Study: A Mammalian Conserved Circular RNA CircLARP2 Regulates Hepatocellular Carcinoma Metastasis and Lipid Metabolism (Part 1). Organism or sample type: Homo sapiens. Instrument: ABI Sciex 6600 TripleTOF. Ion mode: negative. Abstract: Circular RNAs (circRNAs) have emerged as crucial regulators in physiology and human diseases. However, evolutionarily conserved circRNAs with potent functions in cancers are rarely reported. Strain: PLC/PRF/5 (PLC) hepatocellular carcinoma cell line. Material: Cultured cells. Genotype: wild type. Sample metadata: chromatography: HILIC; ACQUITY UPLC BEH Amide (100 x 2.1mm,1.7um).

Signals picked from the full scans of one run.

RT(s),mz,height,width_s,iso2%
967,1581.928,2.6e5,9,46
967,1507.921,2.3e5,9,-
968,1333.921,1.7e5,9,24
968,1094.856,9.4e4,5,-
970,1359.938,1.0e6,9,37
970,1381.921,2.6e5,9,-
970,1475.919,2.4e5,6,55
970,724.685,1.8e5,6,18
970,1543.911,1.4e5,10,-
972,1471.968,8.8e5,10,-
972,1495.969,1.6e5,16,-
972,1470.932,1.2e5,7,-
973,1539.959,2.5e5,10,48
973,299.920,1.0e5,103,-
973,1465.896,1.0e5,9,53
974,1462.993,1.4e5,14,-
975,1081.818,5.3e5,6,25
975,1501.926,3.0e5,7,56
975,1569.928,1.6e5,6,-
975,225.898,1.5e5,16,-
975,1492.914,1.1e5,9,53
975,953.809,1.0e5,10,-
976,1039.846,4.8e5,9,21
976,1500.000,3.8e5,9,-
976,1149.806,2.1e5,6,25
976,452.925,1.2e5,14,-
976,1107.834,1.0e5,7,-
976,1003.801,1.0e5,6,43
978,1459.969,4.1e5,6,-
978,1065.863,1.4e5,10,-
979,1547.892,9.9e4,6,-
980,1489.938,9.9e5,10,40
980,1463.917,3.0e5,14,45
980,1369.921,2.9e5,7,-
980,1557.928,2.5e5,8,57
980,1479.909,2.3e5,6,66
980,1321.920,1.5e5,7,33
980,1505.919,1.5e5,14,-
981,1483.919,3.7e5,10,54
981,1498.886,1.2e5,10,54
981,1457.916,1.1e5,12,-
982,1551.908,1.5e5,13,72
983,1464.011,1.8e5,5,41
983,862.687,1.3e5,4,-
983,1525.902,1.0e5,14,-
984,820.743,2.7e5,5,-
984,233.155,1.3e5,251,-
985,1477.003,6.9e5,22,-
985,847.763,1.0e5,7,-
985,846.759,1.0e5,8,-
986,1509.937,3.5e5,10,49
986,1583.943,1.7e5,12,-
986,1577.925,1.2e5,14,-
986,712.991,1.0e5,9,-
987,1515.955,7.5e5,12,47
987,708.690,1.5e5,5,-
987,1524.902,1.0e5,10,-
987,1493.958,9.2e4,8,77
991,236.106,1.8e5,101,-
991,1027.846,1.4e5,7,-
992,1541.971,4.5e5,9,43
992,1535.951,1.6e5,10,-
992,1532.940,1.5e5,12,-
992,1053.863,9.7e4,7,-
993,1361.954,5.1e5,8,33
993,1383.935,1.2e5,8,-
993,1609.957,1.2e5,10,46
994,1409.951,5.1e5,9,-
995,1503.944,4.3e5,9,50
995,1500.003,2.9e5,10,-
995,1571.944,1.8e5,7,37
995,1497.950,1.3e5,7,-
995,1493.927,1.2e5,8,84
995,221.155,1.1e5,108,-
996,1519.936,1.1e5,4,92
996,245.984,9.2e4,53,-
997,1461.983,1.2e6,8,49
997,1529.969,3.3e5,6,43
997,293.177,2.9e5,100,-
997,384.937,2.3e5,9,-
997,820.743,1.8e5,5,-
997,1597.963,9.7e4,5,61
998,248.961,7.3e5,11,-
998,316.949,4.8e5,10,-
998,310.932,4.5e5,11,-
998,378.920,2.6e5,9,-
998,304.915,1.8e5,10,-
998,306.920,1.7e5,6,-
998,238.932,1.3e5,9,-
998,226.967,1.3e5,13,-
998,452.925,1.1e5,7,-
998,225.898,1.1e5,12,-
998,446.907,9.6e4,6,-
999,1466.024,5.1e5,9,43
999,846.759,2.3e5,7,-
999,822.758,1.9e5,6,-
999,1487.998,1.2e5,8,-
999,220.147,1.1e5,16,-
1000,848.774,3.5e5,6,22
1000,1481.922,1.0e5,5,-
1002,1398.956,6.6e5,10,-
1002,1491.952,4.6e5,14,46
1002,1093.894,4.4e5,11,27
1002,1349.954,4.2e5,9,34
1002,1508.940,1.5e5,15,-
1003,1519.977,3.3e5,14,-
1003,1485.942,1.8e5,12,-
1003,1119.911,1.1e5,18,-
1003,1527.922,1.1e5,12,-
1004,1067.878,6.2e5,9,25
1004,1041.862,2.2e5,9,33
1004,1465.943,1.3e5,10,-
1005,248.974,1.0e6,222,-
1006,379.270,1.5e5,143,-
1006,1120.913,1.1e5,14,-
1006,713.497,1.1e5,9,-
1007,1511.952,3.1e5,12,-
1007,1537.966,1.6e5,10,72
1007,1466.947,1.3e5,9,-
1007,1520.980,1.2e5,13,-
1007,1579.940,1.2e5,14,-
1007,390.871,1.0e5,52,-
1008,1517.970,6.7e5,15,-
1009,1543.986,4.9e5,9,-
1009,1585.958,1.9e5,16,-
1009,1507.939,1.4e5,7,-
1009,1560.952,1.2e5,16,-
1010,232.932,2.0e5,75,-
1010,1533.946,1.5e5,13,-
1010,1611.977,1.3e5,10,-
1011,1480.032,1.0e6,11,-
1011,848.775,2.3e5,5,-
1011,1502.015,2.0e5,11,70
1011,1483.042,1.9e5,10,-
1011,822.760,1.0e5,5,-
1012,1363.970,1.2e5,9,35
1012,229.938,1.1e5,80,-
1013,1389.985,1.2e6,9,37
1013,1437.983,6.8e5,9,-
1013,1411.968,2.7e5,10,-
1014,1463.999,9.3e5,9,51
1014,1107.909,2.1e5,9,30
1014,1531.985,2.1e5,9,56
1014,304.915,1.9e5,44,-
1014,1505.963,1.6e5,9,59
1016,1468.035,6.2e5,7,45
1016,1081.893,3.3e5,8,25
1016,1055.879,1.3e5,6,29
1017,384.937,2.9e5,11,-
1017,238.932,2.0e5,11,-
1017,306.920,1.6e5,10,-
1017,1490.021,1.4e5,6,-
1017,452.925,1.3e5,7,-
1017,446.907,1.2e5,11,-
1017,332.923,9.5e4,11,-
1019,1587.973,1.3e5,14,-
1020,1493.969,5.0e5,10,45
1020,1509.952,1.6e5,14,-
1020,1561.962,1.5e5,14,49
1020,1514.978,1.4e5,10,31
1020,1536.972,1.3e5,14,-
1020,1483.939,1.1e5,7,78
1020,1388.005,1.0e5,5,-
1021,1519.985,4.8e5,12,36
1021,1487.954,1.4e5,9,-
1022,1377.984,6.0e5,9,38
1022,848.774,3.8e5,6,-
1023,1121.925,1.1e6,8,25
1023,1546.002,3.0e5,13,46
1023,1189.913,2.2e5,9,-
1023,714.505,2.0e5,6,-
1023,727.513,1.8e5,5,-
1023,701.497,1.7e5,7,-
1023,874.790,1.6e5,7,-
1023,1539.982,1.3e5,11,50
1023,1555.942,1.0e5,10,46
1024,1482.044,4.5e5,11,-
1025,1069.893,9.3e5,7,26
1026,1163.897,3.8e5,9,24
1026,1137.880,1.7e5,9,35
1027,1231.884,1.4e5,7,30
1030,1418.017,1.0e6,9,36
1030,1445.036,7.7e5,9,17
1030,1470.049,3.5e5,9,41
1030,1466.017,2.5e5,9,-
1031,238.932,2.5e5,10,-
1031,452.925,2.3e5,8,-
1031,332.923,1.2e5,10,-
1031,520.912,9.2e4,8,-
1032,310.932,6.1e5,12,-
1032,384.937,4.5e5,10,-
1032,306.920,2.8e5,9,-
1032,446.907,1.5e5,9,-
1032,300.903,1.5e5,9,-
1032,374.908,1.4e5,8,-
1032,368.891,1.3e5,8,-
1032,232.915,1.1e5,12,-
1032,303.915,1.1e5,44,-
1032,439.890,1.1e5,10,-
1032,308.917,9.7e4,9,-
